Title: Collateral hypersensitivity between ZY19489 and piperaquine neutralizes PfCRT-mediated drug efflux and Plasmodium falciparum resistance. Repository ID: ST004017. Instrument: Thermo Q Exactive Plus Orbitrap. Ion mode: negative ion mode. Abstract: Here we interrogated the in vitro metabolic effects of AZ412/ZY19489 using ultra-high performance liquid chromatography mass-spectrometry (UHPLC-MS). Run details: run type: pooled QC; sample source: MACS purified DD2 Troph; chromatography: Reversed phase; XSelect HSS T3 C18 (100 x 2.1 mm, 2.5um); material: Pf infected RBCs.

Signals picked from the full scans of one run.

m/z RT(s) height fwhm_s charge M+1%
135.045 19 5.5e5 64 - -
300.127 47 7.7e4 31 - -
187.010 48 1.9e5 4 1 13
202.026 49 1.0e5 5 1 17
283.029 51 1.5e5 13 - -
141.013 51 7.2e4 2 - -
365.032 52 8.6e4 20 - -
127.001 52 5.9e5 26 1 4
141.028 52 9.0e4 5 - -
209.004 55 3.2e5 24 - -
291.008 60 4.3e5 24 - -
140.999 60 9.7e4 2 - -
141.005 61 1.4e5 4 - -
306.981 63 8.9e4 23 - -
447.035 67 7.1e4 20 - -
537.017 68 1.9e5 20 - -
322.000 68 1.6e5 14 1 17
388.985 68 1.2e5 21 - -
619.020 68 1.1e5 20 - -
552.991 68 1.0e5 19 - -
487.001 68 8.8e4 8 - -
764.028 68 7.8e4 6 - -
145.098 68 7.6e4 11 - -
455.014 69 1.8e5 23 1 14
701.024 69 1.1e5 17 - -
227.101 69 7.4e4 8 - -
716.997 69 6.8e4 18 - -
634.994 69 9.4e4 19 - -
470.988 69 9.1e4 20 - -
238.994 70 6.2e5 17 1 6
169.048 70 5.2e5 24 - -
797.042 70 4.3e5 9 1 21
373.011 70 3.6e5 23 - -
582.980 70 3.5e5 10 1 14
664.984 70 3.1e5 8 1 19
746.987 70 2.7e5 9 1 19
418.974 70 2.6e5 11 1 11
500.977 70 2.6e5 11 1 15
127.997 70 2.1e5 11 - -
322.995 70 1.4e5 11 - -
415.058 70 9.0e4 16 - -
772.015 70 7.2e4 6 - -
336.971 71 1.7e5 11 - -
251.051 71 1.5e5 22 - -
333.055 71 1.5e5 18 - -
184.059 72 3.2e5 4 - -
102.056 72 2.7e5 7 - -
250.166 72 1.7e5 4 - -
266.062 72 1.2e5 4 - -
348.066 72 1.2e5 4 - -
337.111 72 9.4e4 5 - -
430.068 72 9.0e4 4 - -
222.135 72 7.6e4 4 - -
141.022 72 6.7e4 8 - -
154.062 72 3.7e5 5 1 7
173.104 72 3.7e5 4 1 6
236.065 72 2.2e5 5 - -
255.108 72 2.2e5 5 - -
263.097 72 1.4e5 4 - -
217.003 74 1.2e5 5 - -
156.028 75 2.6e5 3 - -
295.052 75 1.2e5 3 - -
268.042 75 7.7e4 3 - -
213.049 75 4.0e5 4 1 7
186.038 75 3.5e5 4 - -
309.068 75 1.7e5 3 - -
170.043 75 1.1e5 4 - -
391.071 75 7.9e4 3 - -
377.056 75 7.0e4 3 - -
227.065 76 6.0e5 4 1 7
272.086 76 7.7e4 3 - -
113.036 76 7.2e4 5 - -
299.097 76 7.2e4 3 - -
104.035 77 3.2e5 4 - -
401.098 77 2.5e5 4 1 11
225.062 77 1.6e5 11 - -
305.079 77 1.3e5 4 - -
88.040 77 9.2e4 7 - -
268.104 77 7.1e4 3 - -
254.088 77 6.9e4 4 - -
313.113 77 6.8e4 4 - -
325.125 77 6.6e5 4 1 10
405.143 77 3.7e5 5 1 15
118.051 77 3.4e5 6 - -
284.099 77 2.9e5 4 - -
298.114 77 2.0e5 4 - -
311.110 77 1.8e5 4 - -
391.127 77 1.3e5 4 - -
364.116 77 1.3e5 4 - -
327.141 77 1.2e5 4 - -
286.114 77 7.8e4 2 - -
321.090 77 6.9e4 8 - -
300.130 77 6.7e4 4 - -
237.084 78 1.6e5 4 - -
369.145 78 1.0e5 4 - -
579.175 78 8.7e4 5 - -
757.253 78 1.0e5 5 1 27
383.161 79 4.7e5 5 1 15
130.051 79 2.3e5 7 - -
320.098 79 1.6e5 6 - -
335.069 79 1.5e5 10 - -
513.146 79 1.4e5 8 - -
321.080 79 1.3e5 6 - -
239.095 80 3.0e5 10 1 9
735.272 80 2.8e5 8 1 29
238.091 80 2.6e5 10 - -
310.114 80 7.0e4 5 - -
113.024 81 3.6e5 10 1 6
119.035 81 3.0e5 10 - -
143.035 81 2.8e5 10 1 9
359.120 81 8.1e4 5 - -
240.090 81 1.6e5 10 - -
237.086 82 3.0e5 9 - -
477.196 82 1.0e5 7 - -
421.176 82 1.0e5 8 - -
237.066 83 1.1e5 7 - -
101.024 84 4.4e5 14 1 3
713.290 84 3.3e5 7 1 29
237.085 84 2.9e5 10 - -
237.118 84 2.1e5 3 - -
131.035 84 1.3e5 11 - -
237.063 84 1.0e5 4 - -
357.156 84 8.7e4 169 - -
149.045 84 7.5e4 10 - -
221.067 84 2.9e5 20 1 10
237.099 84 1.7e5 9 - -
237.130 84 8.3e4 5 - -
658.257 86 2.5e5 4 1 19
616.210 86 7.3e4 4 - -
114.056 87 6.3e5 10 1 6
378.111 87 5.1e5 6 1 11
422.144 87 1.4e5 6 1 14
603.224 88 9.2e4 6 1 21
320.075 89 2.5e5 7 - -
561.177 89 1.5e5 6 1 17
228.064 89 3.4e5 11 1 7
281.031 89 2.7e5 7 - -
425.146 89 2.4e5 7 1 11
506.144 89 9.1e4 7 1 43
464.097 90 7.9e4 6 - -
222.015 91 2.3e5 11 - -
195.087 97 2.6e5 6 1 8
308.208 98 5.7e5 222 - -
163.061 98 3.6e5 9 1 8
223.082 98 3.0e5 6 1 7
209.067 98 7.0e4 4 - -
223.020 98 6.9e4 32 - -
280.140 99 8.8e4 4 - -
198.075 100 2.9e5 5 1 8
299.138 100 1.1e5 5 - -
184.059 101 8.2e4 5 - -
127.001 105 1.1e5 59 - -
248.187 106 1.6e5 354 - -
128.072 106 1.1e5 7 - -
211.001 106 9.5e4 8 - -
309.211 106 8.3e4 170 - -
165.077 111 6.8e4 6 - -
340.198 112 1.2e5 155 - -
173.093 113 7.9e4 7 - -
168.067 118 1.6e5 13 - -
230.047 123 1.1e5 6 - -
217.003 137 4.3e5 117 - -
300.127 139 1.0e5 66 - -
132.012 143 1.3e5 4 - -
387.118 152 1.1e5 28 1 15
283.164 155 1.3e5 6 1 13
212.091 156 2.2e5 8 - -
288.077 156 7.0e4 8 - -
198.075 167 8.5e4 10 - -
212.091 168 2.4e5 9 1 10
283.164 168 1.6e5 6 1 12
226.075 168 7.3e4 7 - -
288.077 168 7.2e4 8 - -
262.070 177 1.1e5 8 - -
217.034 185 8.9e4 8 - -
155.002 191 8.5e4 112 - -
189.052 192 1.2e5 8 - -
158.939 198 7.8e4 45 - -
135.045 202 4.5e5 253 - -
202.987 204 1.1e5 41 - -
373.210 213 1.7e5 7 1 19
228.049 213 1.5e5 24 - -
146.042 213 1.0e5 6 - -
244.014 213 9.5e4 8 - -
146.057 213 7.8e4 2 - -
146.032 214 8.7e4 4 - -
146.043 214 1.4e5 4 - -
146.058 214 1.1e5 3 - -
146.033 215 1.8e5 2 - -
161.936 215 6.8e4 19 - -
146.028 216 8.8e4 3 - -
146.043 216 2.3e5 3 - -
293.099 218 4.5e5 8 - -
159.939 218 1.4e5 25 - -
200.093 218 1.1e5 10 - -
102.056 219 5.3e5 12 - -
245.971 219 2.2e5 12 1 6
331.046 219 1.3e5 16 - -
183.971 219 1.2e5 11 - -
346.011 219 8.0e4 13 - -
